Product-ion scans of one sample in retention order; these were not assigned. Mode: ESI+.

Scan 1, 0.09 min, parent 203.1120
tall [above 30% of base peak]: m/z 82.9952, 143.0486, 101.0036
medium [10-30%]: m/z 161.0873, 102.0886, 143.0150
short [below 10%]: m/z 141.0678, 161.0557, 128.9428, 101.9436, 168.1007, 123.0686, 110.9989, 102.1235, 84.9943, 186.1007, 186.0399, 143.0719, 162.0000, 142.9279, 142.9674, 128.9504, 119.0798, 116.0650, 185.0385, 185.0782, 100.1055, 173.0938

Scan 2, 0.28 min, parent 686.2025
tall [above 30% of base peak]: m/z 133.0801, 682.9700, 682.5676, 682.7690, 679.3637, 679.5633, 679.1613, 177.1042, 89.0567, 676.1595, 675.7566, 675.9595, 680.6898
medium [10-30%]: m/z 675.0134, 672.5542, 415.2357, 459.2614, 680.3657, 672.3503, 371.2126, 672.7513, 503.2822, 327.1892, 283.1643, 681.8609, 221.1276, 669.3420, 547.3128

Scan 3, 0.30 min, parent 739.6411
tall [above 30% of base peak]: m/z 730.9366, 133.0859, 722.4228
medium [10-30%]: m/z 733.7759, 177.1119, 731.4357, 734.1063, 327.2015, 89.0607, 371.2284, 283.1754, 415.2536
short [below 10%]: m/z 459.2796, 735.1768, 239.1487, 728.0991, 728.4229, 503.3068, 221.1388, 735.4270, 432.2794, 722.9233, 388.2536, 476.3061, 520.3333, 344.2286, 372.2313, 134.0899

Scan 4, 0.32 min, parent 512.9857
tall [above 30% of base peak]: m/z 507.2891, 133.0801, 495.9377, 89.0570
medium [10-30%]: m/z 177.1037, 415.2345, 459.2589, 371.2120, 283.1630, 501.9476, 327.1886, 239.1376, 503.2828
short [below 10%]: m/z 195.1136, 221.1298, 496.2728, 87.0407, 375.1858, 463.2330, 287.1376, 419.2081, 243.1120, 476.2856, 331.1600, 155.0633, 265.1526, 131.0638, 175.0879

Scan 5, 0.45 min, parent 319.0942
tall [above 30% of base peak]: m/z 319.0945
medium [10-30%]: m/z 138.9383
short [below 10%]: m/z 136.9398, 220.9415, 274.9102, 236.9162, 218.9395, 94.9290, 160.9008, 198.9537, 176.9335, 236.9447, 176.8727, 234.9152, 258.9875, 301.1794

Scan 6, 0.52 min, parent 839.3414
tall [above 30% of base peak]: m/z 453.1674, 425.1367
medium [10-30%]: m/z 839.3394

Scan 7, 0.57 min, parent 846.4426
tall [above 30% of base peak]: m/z 415.2109, 432.2377
medium [10-30%]: m/z 846.4418, 119.0857, 281.1388
short [below 10%]: m/z 135.0804, 397.2010, 295.1181

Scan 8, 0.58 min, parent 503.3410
tall [above 30% of base peak]: m/z 88.1136
medium [10-30%]: m/z 89.1165
short [below 10%]: m/z 416.2178

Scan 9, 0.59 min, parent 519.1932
tall [above 30% of base peak]: m/z 437.1945
medium [10-30%]: m/z 519.1987
short [below 10%]: m/z 459.1768, 453.1644

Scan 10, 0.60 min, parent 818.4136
tall [above 30% of base peak]: m/z 415.2126, 432.2392, 818.4136
medium [10-30%]: m/z 387.1805, 404.2067
short [below 10%]: m/z 119.0857, 281.1385, 135.0810, 397.2054

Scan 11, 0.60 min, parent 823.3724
tall [above 30% of base peak]: m/z 437.1947, 823.3649
medium [10-30%]: m/z 409.1617
short [below 10%]: m/z 453.1688

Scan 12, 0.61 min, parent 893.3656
tall [above 30% of base peak]: m/z 453.1673, 479.1608, 893.3724
short [below 10%]: m/z 437.1898, 478.1686, 875.3583, 479.3125, 454.1863, 454.1631

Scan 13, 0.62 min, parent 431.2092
tall [above 30% of base peak]: m/z 133.0646, 297.1330, 431.2152
medium [10-30%]: m/z 279.1257, 415.2136, 414.2018, 119.0861, 135.0801
short [below 10%]: m/z 280.1263, 120.0865, 396.1778, 395.3008, 147.0646, 151.0756, 281.1396, 311.1895, 105.0705, 111.0481, 413.3037, 129.0585, 264.1384, 216.1104, 269.1953

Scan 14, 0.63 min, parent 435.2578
tall [above 30% of base peak]: m/z 418.2207
medium [10-30%]: m/z 119.0855, 120.0894
short [below 10%]: m/z 135.0801, 229.0022, 136.0838, 121.0927, 417.2181, 183.0413, 284.1458, 283.1451, 137.0864, 165.0314, 107.0862

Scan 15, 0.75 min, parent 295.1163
tall [above 30% of base peak]: m/z 133.0654, 295.1154, 277.2174
medium [10-30%]: m/z 165.0191
short [below 10%]: m/z 277.1073, 222.1175, 105.0689, 278.1828, 151.0755, 136.9405, 277.1721, 107.0888, 235.1780, 97.0325, 249.2244, 67.0560, 79.0581, 204.1156, 277.1359, 179.1057, 277.2439, 105.0753, 145.1004, 221.1204, 194.0940, 109.0304, 217.1918, 95.0864

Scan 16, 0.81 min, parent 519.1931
tall [above 30% of base peak]: m/z 437.1933
medium [10-30%]: m/z 519.1960, 459.1758
short [below 10%]: m/z 416.2163, 502.2865, 453.1686, 415.2112, 303.1212

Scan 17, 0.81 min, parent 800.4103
tall [above 30% of base peak]: m/z 415.2110, 369.1818
medium [10-30%]: m/z 432.2408, 386.2096, 313.1194, 119.0855
short [below 10%]: m/z 281.1397, 135.0813

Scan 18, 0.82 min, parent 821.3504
tall [above 30% of base peak]: m/z 453.1675, 437.1931, 407.1828

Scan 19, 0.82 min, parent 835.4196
tall [above 30% of base peak]: m/z 421.2168, 437.1938, 835.4138
short [below 10%]: m/z 420.1995, 287.1448

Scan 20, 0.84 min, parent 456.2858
tall [above 30% of base peak]: m/z 456.2827, 88.1137
short [below 10%]: m/z 59.0650, 156.1366, 439.3419, 88.0785, 119.0870, 322.1782

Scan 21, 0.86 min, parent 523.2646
tall [above 30% of base peak]: m/z 523.2665, 450.1522
medium [10-30%]: m/z 393.0918, 394.0918, 506.2177
short [below 10%]: m/z 449.1478, 337.0280, 338.0244, 463.1498, 437.1948, 260.9898, 265.1040, 386.1705, 389.1964, 105.0735, 421.2372, 303.1100

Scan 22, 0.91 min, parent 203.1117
tall [above 30% of base peak]: m/z 82.9983, 101.0079, 143.0556
medium [10-30%]: m/z 142.0904, 143.0173, 203.1142
short [below 10%]: m/z 168.0887, 161.0717, 161.0950, 139.0557, 111.0063, 102.0920, 185.1396, 170.1140

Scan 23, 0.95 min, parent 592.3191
tall [above 30% of base peak]: m/z 592.3210
medium [10-30%]: m/z 88.1139, 512.4178
short [below 10%]: m/z 560.3970, 495.3801, 495.4152, 583.8795, 437.1836, 178.1245, 133.0853, 178.1351, 100.1137

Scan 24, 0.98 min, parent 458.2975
tall [above 30% of base peak]: m/z 458.2992, 441.2240, 88.1137
medium [10-30%]: m/z 161.1303, 119.0873, 338.2133, 399.1954, 162.1339, 59.0646, 133.0935
short [below 10%]: m/z 441.3492, 441.2614, 377.3620, 343.1248, 337.2074, 441.2469, 377.3223, 134.1063, 133.0707, 265.1488, 185.0925, 102.1213, 398.2310, 376.1703, 175.1085, 441.3260, 424.2351, 413.1941

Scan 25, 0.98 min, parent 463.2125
tall [above 30% of base peak]: m/z 463.2126
medium [10-30%]: m/z 59.0644
short [below 10%]: m/z 365.1356, 403.2064, 342.9837, 446.1127, 227.0235, 403.1228, 380.9609, 381.1043, 245.1506, 433.1936, 418.2113, 403.1398, 446.1962, 417.2233

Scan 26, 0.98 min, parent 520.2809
tall [above 30% of base peak]: m/z 503.2335, 520.2859
medium [10-30%]: m/z 88.1129, 447.1677
short [below 10%]: m/z 184.0735, 217.1002, 438.1968, 353.1839

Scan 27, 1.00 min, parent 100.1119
tall [above 30% of base peak]: m/z 55.0571, 100.1147, 83.0876
short [below 10%]: m/z 53.0416

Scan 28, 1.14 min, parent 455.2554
tall [above 30% of base peak]: m/z 455.2526, 59.0624
short [below 10%]: m/z 119.0847, 438.3573, 334.9390, 310.1926

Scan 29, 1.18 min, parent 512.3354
tall [above 30% of base peak]: m/z 512.3361
medium [10-30%]: m/z 327.2035, 184.0710
short [below 10%]: m/z 494.3210, 495.3908, 104.1070, 133.0849, 177.1168, 283.1829, 125.0031, 221.1407, 258.1069, 441.3788, 89.0626, 327.2350, 327.2921, 116.1069, 495.4054, 98.0995

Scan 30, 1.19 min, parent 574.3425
tall [above 30% of base peak]: m/z 574.3501, 279.1604
medium [10-30%]: m/z 515.2762, 149.0224
short [below 10%]: m/z 205.0861, 566.3196, 385.2665, 558.3000, 507.2450, 391.2871, 104.1091, 86.0953, 176.0144, 335.2437, 132.1115, 454.1598, 542.3055, 223.0907, 203.0159

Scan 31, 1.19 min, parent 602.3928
tall [above 30% of base peak]: m/z 544.3403
medium [10-30%]: m/z 602.3918, 184.0732
short [below 10%]: m/z 526.3298, 104.1069

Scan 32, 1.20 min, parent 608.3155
tall [above 30% of base peak]: m/z 549.2287, 521.3431, 520.3363
medium [10-30%]: m/z 184.0720, 548.3322, 104.1094, 591.4722
short [below 10%]: m/z 548.2330, 590.3104, 194.1163, 521.3063, 503.3343, 445.2268, 573.4142, 542.3176, 162.9626, 491.2654, 86.0955, 606.3661, 591.3555, 313.1371, 526.3526, 520.3640, 125.0000, 487.2087, 445.2093

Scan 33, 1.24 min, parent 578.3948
tall [above 30% of base peak]: m/z 520.3413
medium [10-30%]: m/z 578.3922, 184.0735
short [below 10%]: m/z 502.3311

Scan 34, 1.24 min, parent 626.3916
tall [above 30% of base peak]: m/z 568.3406
medium [10-30%]: m/z 626.3923
short [below 10%]: m/z 184.0730, 550.3345, 104.1082

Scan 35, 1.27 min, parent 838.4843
tall [above 30% of base peak]: m/z 566.3216, 838.4872, 590.3205, 542.3237, 567.3245
medium [10-30%]: m/z 424.3433, 507.2465, 591.3321, 543.3153, 544.3347, 483.2499
short [below 10%]: m/z 508.2490, 531.2397, 520.3431, 778.2254, 104.1086, 582.2949, 484.2564, 184.0726, 543.3460, 735.1608, 631.1639, 531.2584, 606.3086, 547.2194, 532.2574, 675.1266

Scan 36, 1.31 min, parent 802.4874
tall [above 30% of base peak]: m/z 542.3202, 802.4893, 543.3228, 483.2481
medium [10-30%]: m/z 742.2841, 544.3307, 740.2739
short [below 10%]: m/z 521.3498, 520.3412, 639.1825, 484.2553, 566.3298, 104.1076, 184.0745, 520.3641, 595.1461, 518.3309, 567.3463, 545.3322, 637.1750, 258.1091, 741.4207

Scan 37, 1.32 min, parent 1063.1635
tall [above 30% of base peak]: m/z 1063.1606
short [below 10%]: m/z 542.3207, 520.3373, 544.3389, 1039.6660, 1061.6615, 543.3300, 483.2526, 1040.6771, 521.3425, 543.3129, 1039.7151, 484.2466, 104.1070, 534.3626

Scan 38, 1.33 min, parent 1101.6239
tall [above 30% of base peak]: m/z 1101.6310
medium [10-30%]: m/z 582.2963, 558.2974
short [below 10%]: m/z 523.2240, 499.2265

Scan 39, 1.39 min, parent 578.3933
tall [above 30% of base peak]: m/z 520.3408
medium [10-30%]: m/z 578.3926, 184.0728
short [below 10%]: m/z 502.3290, 518.3217, 104.1073, 451.1612

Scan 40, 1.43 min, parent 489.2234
tall [above 30% of base peak]: m/z 489.2243
medium [10-30%]: m/z 472.2933, 59.0632, 392.3552, 369.1674
short [below 10%]: m/z 105.0691, 229.0882, 267.1601, 249.1060, 59.0749, 325.2190, 277.2180, 472.3285, 431.1717, 263.0855, 416.2210, 119.0493

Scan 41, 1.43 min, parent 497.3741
tall [above 30% of base peak]: m/z 184.0736, 185.0765
medium [10-30%]: m/z 479.3318
short [below 10%]: m/z 125.0001, 104.1072, 86.0978

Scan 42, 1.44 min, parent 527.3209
tall [above 30% of base peak]: m/z 527.3159
medium [10-30%]: m/z 184.0743, 510.3200, 468.2789
short [below 10%]: m/z 104.1081, 455.1916, 219.1758, 467.1435, 497.7838, 469.1468, 494.3427, 386.2781, 319.1871, 509.4153, 337.2778, 338.2726, 478.2624, 312.1139, 495.3367, 467.1846, 240.0937, 424.2522, 525.6414, 510.2822, 467.2685, 467.2899, 431.1805, 163.1114

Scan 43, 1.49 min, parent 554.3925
tall [above 30% of base peak]: m/z 496.3404
medium [10-30%]: m/z 184.0734, 554.3939
short [below 10%]: m/z 478.3297, 104.1078

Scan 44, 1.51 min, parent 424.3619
tall [above 30% of base peak]: m/z 239.1492, 407.3417
medium [10-30%]: m/z 133.0875, 89.0627, 85.0300, 407.2651, 155.0111
short [below 10%]: m/z 325.2855, 195.1174, 407.2334, 371.2891, 365.2706, 151.0924, 102.1278, 84.0810

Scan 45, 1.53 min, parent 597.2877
tall [above 30% of base peak]: m/z 496.3422, 597.2881
medium [10-30%]: m/z 184.0719
short [below 10%]: m/z 497.3431, 478.3298, 518.3201, 498.3416, 104.1070, 535.2916, 537.3011, 478.2562

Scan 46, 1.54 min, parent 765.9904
tall [above 30% of base peak]: m/z 518.3219
medium [10-30%]: m/z 765.9857, 459.2504
short [below 10%]: m/z 104.1071, 534.2964

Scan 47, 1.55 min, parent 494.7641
tall [above 30% of base peak]: m/z 435.1799, 449.2002, 478.3350, 88.1162, 104.1098, 473.2727, 464.2650, 229.0043, 435.1476, 435.1689, 432.1966
medium [10-30%]: m/z 477.2305, 184.0687, 477.2135, 229.0108, 184.0826, 136.9344, 183.0384, 102.1300, 379.1200

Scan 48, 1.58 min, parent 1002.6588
tall [above 30% of base peak]: m/z 1002.6553
medium [10-30%]: m/z 991.6702
short [below 10%]: m/z 496.3408, 518.3212, 754.9905, 999.4567, 478.3287, 459.2486, 910.5453, 184.0720

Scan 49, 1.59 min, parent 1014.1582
tall [above 30% of base peak]: m/z 518.3215, 1014.1533, 459.2463
medium [10-30%]: m/z 519.3253
short [below 10%]: m/z 460.2515, 104.1077, 534.2947, 510.3636

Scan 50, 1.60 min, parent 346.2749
tall [above 30% of base peak]: m/z 346.2748
medium [10-30%]: m/z 329.0061, 98.9855
short [below 10%]: m/z 252.9986, 302.0315, 284.0215, 214.0504, 174.9922, 196.0412, 251.0020, 176.9886, 115.1252, 240.0331, 258.0443, 329.0878, 212.0347, 286.0013, 329.2532, 161.1328, 328.0105, 157.0989, 293.2313, 242.0132, 194.0273, 199.1494, 175.1499, 300.0198, 329.1783

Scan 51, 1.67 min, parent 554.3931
tall [above 30% of base peak]: m/z 496.3402
medium [10-30%]: m/z 554.3926, 184.0732
short [below 10%]: m/z 478.3295, 104.1071

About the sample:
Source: Rattus norvegicus
Method: RP LC-QTOF
Sex: Male
Time: 4 week of age
Strain: low capacity runner (LCR)
Treatment: untrained control
Material: plasma
Project: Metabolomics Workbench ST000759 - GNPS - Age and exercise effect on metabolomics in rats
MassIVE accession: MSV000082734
